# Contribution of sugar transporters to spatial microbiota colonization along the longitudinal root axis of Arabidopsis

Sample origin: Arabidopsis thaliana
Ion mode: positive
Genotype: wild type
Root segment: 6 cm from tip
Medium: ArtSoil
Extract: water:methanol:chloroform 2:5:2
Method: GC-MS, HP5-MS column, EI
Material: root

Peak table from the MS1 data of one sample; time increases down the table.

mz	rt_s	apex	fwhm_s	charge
327.021	1480	9.1e3	2	-
221.079	1482	3.0e3	1	-
192.990	1482	4.3e3	7	-
328.022	1482	3.0e3	9	-
343.022	1483	3.6e3	6	-
207.154	1483	2.9e3	16	-
129.068	1484	2.8e3	3	-
403.030	1484	2.9e3	21	-
218.099	1485	3.3e3	3	-
488.354	1485	3.5e3	3	-
343.025	1485	3.1e3	1	-
328.016	1485	2.9e3	3	-
488.357	1485	3.1e3	2	-
179.082	1485	3.0e3	3	1
219.082	1485	2.9e3	3	-
236.080	1485	2.9e3	2	-
221.078	1486	3.4e3	13	-
192.992	1486	3.7e3	3	-
327.018	1488	9.0e3	29	-
255.011	1489	3.5e3	23	-
133.012	1489	6.6e3	2	-
192.989	1491	4.2e3	2	-
329.023	1491	3.0e3	28	-
267.001	1492	4.7e3	4	-
267.000	1492	5.4e3	11	-
328.025	1494	3.1e3	2	-
225.037	1494	3.0e3	35	-
343.027	1494	3.3e3	18	-
192.990	1495	4.3e3	9	-
221.079	1495	2.8e3	22	-
397.372	1498	2.9e3	16	1
343.021	1498	3.4e3	2	-
176.983	1499	2.9e3	3	-
255.009	1501	3.3e3	2	-
192.989	1501	4.1e3	3	-
81.067	1502	2.9e3	17	-
385.303	1503	3.2e3	5	1
129.069	1503	7.2e3	8	-
207.155	1505	2.8e3	20	-
192.989	1506	4.0e3	3	-
